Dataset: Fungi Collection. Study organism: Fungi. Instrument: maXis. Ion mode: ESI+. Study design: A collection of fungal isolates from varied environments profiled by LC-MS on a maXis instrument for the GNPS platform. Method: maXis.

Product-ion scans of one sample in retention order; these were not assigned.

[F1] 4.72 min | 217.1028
97.9938 / 17
98.9919 / 9
107.0005 / 40
108.9914 / 12
116.0047 / 54
116.9992 / 19
125.0134 / 16
136.9998 / 87
137.9947 / 18
138.9944 / 9
140.0149 / 13
141.0187 / 10
146.0073 / 100
147.0053 / 23
168.9500 / 7
176.0069 / 35
177.0016 / 12
217.1065 / 29

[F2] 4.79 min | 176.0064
97.9933 / 49
98.9926 / 5
99.9905 / 9
101.0021 / 5
106.9044 / 4
106.9995 / 59
108.0009 / 16
108.9952 / 4
116.0060 / 100
117.0008 / 12
125.0100 / 17
136.9678 / 4
136.9997 / 84
138.0025 / 9
138.9943 / 6
140.0141 / 6
146.0056 / 72
147.0056 / 18

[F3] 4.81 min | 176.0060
89.9783 / 2
90.9808 / 5
97.9939 / 43
101.0069 / 3
106.9989 / 55
107.9959 / 13
108.9948 / 6
116.0047 / 100
117.0048 / 14
117.9979 / 4
125.0076 / 13
129.9953 / 4
137.0007 / 99
137.9980 / 7
138.9986 / 6
146.0061 / 75
147.0052 / 7
156.9573 / 3

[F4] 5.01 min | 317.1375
134.9776 / 7
147.9630 / 6
162.9715 / 100
166.9620 / 6
180.9841 / 51
181.9809 / 10
198.9905 / 14
240.9852 / 43
241.9838 / 12
258.9977 / 15
279.2019 / 9

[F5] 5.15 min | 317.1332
134.9824 / 16
162.9722 / 100
163.9737 / 5
176.9140 / 5
180.9812 / 24
191.0245 / 15
240.9849 / 48
258.9995 / 5

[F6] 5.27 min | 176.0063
97.9940 / 38
98.9911 / 8
99.9911 / 6
106.9999 / 100
107.9991 / 9
108.9949 / 10
116.0054 / 94
117.0015 / 15
117.9970 / 4
118.9370 / 4
125.0074 / 16
136.9989 / 59
137.9955 / 12
138.9857 / 6
142.8491 / 4
146.0053 / 65
146.9991 / 9
147.9996 / 6

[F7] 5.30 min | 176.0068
91.9895 / 3
97.9954 / 54
98.9898 / 6
107.0002 / 92
107.9966 / 10
108.9926 / 9
112.0602 / 4
116.0047 / 90
117.0019 / 15
118.0003 / 3
125.0087 / 11
137.0001 / 64
137.9967 / 12
139.0009 / 5
146.0066 / 100
147.0044 / 10
148.0042 / 4
156.9756 / 3

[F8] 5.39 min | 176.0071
77.9279 / 3
97.9943 / 59
98.9884 / 5
99.9908 / 8
100.9945 / 4
106.9989 / 72
107.9952 / 8
116.0055 / 100
117.0057 / 9
118.0003 / 8
125.0112 / 13
129.9941 / 5
137.0015 / 52
138.0046 / 6
139.9949 / 3
140.0114 / 4
146.0054 / 38
147.0016 / 15

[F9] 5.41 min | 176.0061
90.9841 / 7
97.9944 / 45
98.9873 / 10
99.9909 / 7
106.9999 / 78
107.9984 / 8
108.9974 / 9
116.0048 / 100
117.0042 / 21
118.0056 / 5
118.9460 / 4
119.9096 / 4
125.0090 / 8
126.0102 / 3
136.9989 / 40
137.9960 / 6
146.0045 / 32
146.9997 / 6

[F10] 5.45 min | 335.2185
101.9494 / 14
133.1070 / 8
164.9365 / 6
178.9148 / 7
179.9639 / 26
180.9780 / 9
191.0679 / 7
197.9733 / 25
215.9799 / 12
251.1130 / 5
256.9529 / 10
257.9730 / 17
258.9212 / 10
258.9882 / 10
275.9546 / 5
333.1984 / 5
335.2176 / 100

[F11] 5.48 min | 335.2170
101.9508 / 21
119.9532 / 10
137.9747 / 6
152.9433 / 10
163.0348 / 6
164.0357 / 14
178.9372 / 7
179.9618 / 42
194.9948 / 6
197.9715 / 36
215.9772 / 11
255.9111 / 6
256.9226 / 6
257.9766 / 27
258.9741 / 12
275.9911 / 13
335.2169 / 100

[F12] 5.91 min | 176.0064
68.0085 / 5
97.9946 / 61
98.9950 / 7
101.0045 / 6
106.9991 / 68
107.9964 / 10
109.9904 / 5
116.0043 / 98
117.0019 / 9
125.0113 / 15
129.9923 / 6
137.0003 / 73
137.9963 / 16
140.0073 / 7
146.0074 / 100
147.0044 / 12
147.9981 / 9
156.9550 / 5

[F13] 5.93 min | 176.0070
89.9837 / 4
97.9947 / 28
98.9982 / 7
100.9997 / 5
106.9990 / 78
107.9971 / 7
108.9928 / 7
116.0055 / 100
117.0027 / 10
117.9952 / 7
125.0085 / 10
134.9779 / 5
137.0005 / 77
137.1203 / 4
138.0004 / 12
140.0057 / 5
146.0072 / 57
147.0022 / 10

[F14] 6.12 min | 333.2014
101.9493 / 12
137.0081 / 5
177.9031 / 5
179.9503 / 23
179.9678 / 26
183.0432 / 5
197.9727 / 11
235.1004 / 7
256.9456 / 6
257.9733 / 16
267.0686 / 5
333.1998 / 100

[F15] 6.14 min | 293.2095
121.0721 / 7
135.0888 / 8
162.0667 / 6
164.1200 / 6
167.0323 / 8
172.0961 / 6
173.0519 / 12
211.0479 / 7
214.9854 / 9
217.0738 / 6
217.1178 / 5
223.1351 / 7
232.9842 / 7
235.0242 / 5
251.0917 / 8
267.0876 / 6
275.1954 / 6
293.2111 / 100

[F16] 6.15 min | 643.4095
315.1825 / 5
316.1893 / 8
333.1956 / 100
334.2014 / 28
335.2064 / 13
351.1974 / 10
352.1900 / 4
643.4034 / 17

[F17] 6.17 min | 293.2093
121.0664 / 9
121.9431 / 5
122.0617 / 4
136.9691 / 5
163.1020 / 5
165.0037 / 5
165.1256 / 4
169.0381 / 4
173.0546 / 7
177.1250 / 6
185.0513 / 7
199.0630 / 6
211.0666 / 6
214.9808 / 6
232.9781 / 5
249.0702 / 4
275.1978 / 5
293.2093 / 100

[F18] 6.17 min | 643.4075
93.0753 / 5
287.1765 / 3
294.2067 / 4
333.1989 / 100
334.2042 / 18
335.1302 / 4
335.2083 / 10
335.2200 / 7
337.1691 / 5
351.1881 / 8
353.1935 / 5
643.4134 / 11

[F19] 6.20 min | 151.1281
120.0812 / 19
130.0102 / 9
134.0912 / 30
135.1039 / 100
136.0983 / 15
151.1287 / 49

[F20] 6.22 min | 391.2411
165.1202 / 6
170.9425 / 8
177.1229 / 5
211.1163 / 9
237.1469 / 5
275.1827 / 6
293.2083 / 100
294.2045 / 26
295.2135 / 10
311.2086 / 7
391.2372 / 8

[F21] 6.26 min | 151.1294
99.0125 / 17
108.0113 / 10
117.0207 / 13
120.0808 / 22
129.0170 / 11
130.0112 / 11
134.1003 / 28
135.1047 / 100
136.1043 / 40
138.0117 / 12
151.1330 / 45

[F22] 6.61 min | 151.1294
105.0547 / 8
108.0146 / 11
109.0210 / 10
120.0840 / 16
134.0978 / 49
135.1029 / 100
136.1100 / 23
138.0181 / 9
151.1285 / 50

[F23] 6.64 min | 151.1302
85.1048 / 9
106.0641 / 8
108.0186 / 16
120.0837 / 14
121.0874 / 12
122.0949 / 6
129.0177 / 11
130.0010 / 9
131.0149 / 7
134.0965 / 35
135.1031 / 100
136.1087 / 18
139.0094 / 9
148.1093 / 7

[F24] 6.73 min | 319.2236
130.0624 / 7
134.9795 / 7
147.9496 / 6
149.9656 / 5
162.9732 / 100
163.9758 / 20
164.9543 / 6
164.9750 / 14
180.9829 / 27
181.9974 / 13
182.9745 / 9
240.9858 / 47
241.9944 / 9
242.9844 / 6
259.0073 / 11
271.1152 / 6
301.2079 / 8
317.2065 / 16

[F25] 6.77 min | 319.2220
162.9728 / 69
164.9691 / 9
180.9838 / 25
181.9905 / 12
182.9887 / 8
198.9903 / 7
225.8430 / 7
240.9854 / 35
241.9982 / 7
242.9711 / 5
301.2107 / 32
302.2076 / 7
319.2223 / 100

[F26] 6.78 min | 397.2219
301.2124 / 14
319.2195 / 100
320.2179 / 17
321.2119 / 14
335.1630 / 7
335.1890 / 6
341.1448 / 7
379.2099 / 6

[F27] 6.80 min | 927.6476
317.1783 / 68
318.1791 / 19
319.1745 / 3
335.1865 / 100
336.1910 / 28
337.1954 / 5
339.1921 / 3
353.1982 / 55
354.2020 / 9
371.2087 / 4
595.4088 / 5
613.4030 / 3
631.4214 / 24
632.4227 / 8
633.4249 / 3
923.0162 / 6
923.9805 / 4
924.0339 / 3

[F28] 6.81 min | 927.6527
317.1765 / 58
318.1828 / 14
335.1872 / 64
336.1844 / 12
337.1894 / 11
353.1954 / 36
354.1991 / 10
355.2090 / 5
371.2036 / 5
595.4074 / 4
613.4058 / 11
631.4197 / 100
632.4212 / 44
633.4160 / 9
634.4120 / 5
922.9577 / 8
922.9998 / 10
924.0185 / 6

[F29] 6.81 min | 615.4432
301.2028 / 19
302.1743 / 2
302.2076 / 7
303.2133 / 2
307.1595 / 3
319.2200 / 100
320.2205 / 25
321.2189 / 3
335.1978 / 3
337.2125 / 4
338.1808 / 3
483.2644 / 2
579.4080 / 7
580.3868 / 4
580.4330 / 5
581.4155 / 5
597.4349 / 7
598.4279 / 4

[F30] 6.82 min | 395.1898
301.2019 / 25
317.1775 / 14
319.2228 / 100
320.2285 / 33
335.1528 / 9
336.1873 / 6
353.1575 / 7
393.2675 / 13
